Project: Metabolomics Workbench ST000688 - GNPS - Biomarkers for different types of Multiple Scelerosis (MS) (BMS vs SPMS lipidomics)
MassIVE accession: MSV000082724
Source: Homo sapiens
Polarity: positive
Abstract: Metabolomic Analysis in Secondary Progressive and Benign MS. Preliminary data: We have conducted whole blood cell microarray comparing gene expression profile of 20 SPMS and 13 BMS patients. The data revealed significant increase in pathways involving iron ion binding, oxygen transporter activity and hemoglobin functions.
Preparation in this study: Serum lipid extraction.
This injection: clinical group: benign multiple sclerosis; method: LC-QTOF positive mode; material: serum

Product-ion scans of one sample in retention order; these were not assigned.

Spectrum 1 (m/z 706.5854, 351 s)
184.073:49.8
185.076:22.3
186.077:18.0
187.080:2.8
706.583:100.0

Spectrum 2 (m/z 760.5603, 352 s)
184.072:100.0
185.076:13.8
186.077:14.7
187.081:5.0
478.331:8.6
502.504:4.3
520.504:5.1
524.312:4.4
542.492:66.6
666.483:27.0
682.469:9.7
758.154:4.1

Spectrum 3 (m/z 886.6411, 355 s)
184.072:14.1
367.139:1.2
703.574:17.0
804.544:0.8
886.639:100.0

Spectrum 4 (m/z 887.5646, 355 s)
184.073:31.1
341.306:16.0
627.534:100.0
704.579:24.9
887.564:41.8

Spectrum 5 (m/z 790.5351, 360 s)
146.981:1.0
184.073:5.9
369.352:4.8
404.387:1.3
585.487:1.6
607.469:19.8
703.570:0.8
731.462:16.8
778.535:1.1
782.563:1.5
790.536:100.0

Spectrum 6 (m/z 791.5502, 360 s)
86.098:2.0
184.073:2.7
369.352:2.1
370.355:2.1
405.393:1.1
607.471:3.2
608.474:12.7
720.552:2.4
731.460:1.2
732.467:13.0
745.476:2.2
778.535:7.4
779.542:1.4
791.540:100.0

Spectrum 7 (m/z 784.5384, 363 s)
184.073:100.0
185.076:34.8
186.077:14.4
782.048:5.0

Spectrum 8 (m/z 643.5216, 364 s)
165.089:4.4
429.372:56.6
447.384:5.3
597.525:7.0
607.505:3.1
625.522:19.1
643.529:100.0

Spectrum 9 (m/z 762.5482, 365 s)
184.073:5.8
185.075:1.3
447.255:0.7
478.326:1.5
500.314:0.8
502.329:0.8
573.488:3.7
579.496:4.4
599.502:0.8
621.485:5.9
703.477:5.5
704.580:0.9
719.455:0.9
762.553:100.0

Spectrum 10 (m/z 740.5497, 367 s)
184.073:16.3
557.510:2.7
599.503:62.1
681.501:4.5
740.556:100.0

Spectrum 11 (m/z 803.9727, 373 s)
86.097:5.6
146.982:7.7
184.073:33.8
185.076:5.1
599.501:9.8
621.484:99.0
745.477:100.0

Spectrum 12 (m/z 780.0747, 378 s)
146.981:11.5
184.073:13.5
575.502:19.9
597.485:78.3
721.478:100.0
